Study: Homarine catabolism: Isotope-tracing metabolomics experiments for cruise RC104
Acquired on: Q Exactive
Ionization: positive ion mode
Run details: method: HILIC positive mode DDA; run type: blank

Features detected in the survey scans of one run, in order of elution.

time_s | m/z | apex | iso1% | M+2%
992 | 359.138 | 7.7e3 | - | -
993 | 216.005 | 9.6e3 | - | -
993 | 324.968 | 9.0e3 | - | -
993 | 454.960 | 7.7e3 | - | -
993 | 120.024 | 7.3e3 | - | -
995 | 196.975 | 7.5e3 | - | -
995 | 268.977 | 7.4e3 | - | -
995 | 181.163 | 6.5e3 | - | -
996 | 242.996 | 9.4e3 | - | -
996 | 178.963 | 6.3e3 | - | -
996 | 178.123 | 6.3e3 | - | -
998 | 99.056 | 1.2e4 | - | -
998 | 544.937 | 1.0e4 | - | -
998 | 309.953 | 7.3e3 | - | -
999 | 269.974 | 8.0e3 | - | -
999 | 352.259 | 7.5e3 | - | -
999 | 201.030 | 6.7e3 | - | -
999 | 117.139 | 6.0e3 | - | -
1002 | 159.113 | 1.2e4 | - | -
1002 | 308.990 | 1.0e4 | - | -
1002 | 353.981 | 7.8e3 | - | -
1002 | 90.055 | 6.5e3 | - | -
1003 | 156.983 | 2.4e4 | - | -
1003 | 115.087 | 1.1e4 | - | -
1003 | 525.893 | 1.0e4 | - | -
1003 | 245.968 | 7.5e3 | - | -
1003 | 240.014 | 7.3e3 | - | -
1004 | 116.071 | 3.1e4 | - | -
1004 | 453.974 | 1.4e4 | - | -
1004 | 140.017 | 8.6e3 | - | -
1004 | 96.053 | 8.0e3 | - | -
1004 | 229.072 | 6.8e3 | - | -
1004 | 142.123 | 6.7e3 | - | -
1004 | 165.147 | 6.4e3 | - | -
1006 | 123.394 | 1.5e4 | - | -
1006 | 122.688 | 1.5e4 | - | -
1006 | 103.087 | 1.1e4 | - | -
1006 | 181.994 | 1.0e4 | - | -
1006 | 119.036 | 8.6e3 | - | -
1006 | 118.123 | 7.7e3 | - | -
